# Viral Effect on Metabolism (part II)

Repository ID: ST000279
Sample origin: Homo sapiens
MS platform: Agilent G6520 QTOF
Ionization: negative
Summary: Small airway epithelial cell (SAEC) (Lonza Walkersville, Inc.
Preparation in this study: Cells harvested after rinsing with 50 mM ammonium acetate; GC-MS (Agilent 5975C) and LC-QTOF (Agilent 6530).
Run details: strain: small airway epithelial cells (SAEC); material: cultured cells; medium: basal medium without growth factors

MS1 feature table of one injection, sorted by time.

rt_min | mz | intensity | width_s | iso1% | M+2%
1.96 | 297.046 | 1.3e3 | 11 | - | -
1.96 | 774.557 | 1.3e3 | 14 | - | -
1.96 | 305.249 | 1.2e3 | 19 | - | -
1.96 | 374.296 | 1.1e3 | 18 | - | -
1.96 | 491.320 | 1.1e3 | 11 | - | -
1.96 | 407.055 | 1.1e3 | 11 | - | -
1.96 | 621.599 | 1.1e3 | 14 | - | -
1.96 | 461.048 | 1.1e3 | 5 | - | -
1.96 | 870.630 | 1.0e3 | 8 | - | -
1.98 | 653.534 | 3.2e3 | 14 | 62 | -
1.98 | 316.115 | 2.6e3 | 15 | - | -
1.98 | 644.597 | 2.6e3 | 22 | 57 | -
1.98 | 313.277 | 2.4e3 | 15 | - | -
1.98 | 700.553 | 2.2e3 | 17 | - | -
1.98 | 403.341 | 1.9e3 | 13 | - | -
1.98 | 568.494 | 1.9e3 | 16 | - | -
1.98 | 803.593 | 1.6e3 | 6 | - | -
1.98 | 487.290 | 1.6e3 | 8 | - | -
1.98 | 674.641 | 1.4e3 | 27 | - | -
1.98 | 872.649 | 1.3e3 | 5 | 74 | 73
1.98 | 483.132 | 1.2e3 | 20 | - | -
1.98 | 748.543 | 1.1e3 | 26 | - | -
1.98 | 223.132 | 1.1e3 | 8 | - | -
1.98 | 678.590 | 1.1e3 | 9 | - | -
2.00 | 648.627 | 4.0e3 | 31 | 43 | 23
2.00 | 651.519 | 3.4e3 | 17 | 61 | -
2.00 | 594.510 | 2.5e3 | 16 | 49 | -
2.00 | 682.590 | 2.4e3 | 20 | - | -
2.00 | 832.589 | 2.1e3 | 9 | - | -
2.00 | 680.581 | 2.0e3 | 20 | - | -
2.00 | 704.614 | 1.9e3 | 23 | - | -
2.00 | 279.232 | 1.8e3 | 32 | - | -
2.00 | 149.007 | 1.4e3 | 6 | - | -
2.00 | 695.313 | 1.4e3 | 12 | - | -
2.00 | 297.050 | 1.4e3 | 18 | - | -
2.00 | 381.068 | 1.3e3 | 11 | - | -
2.00 | 267.265 | 1.3e3 | 13 | - | -
2.00 | 439.082 | 1.3e3 | 11 | - | -
2.00 | 808.619 | 1.3e3 | 14 | - | -
2.00 | 677.528 | 1.1e3 | 7 | - | -
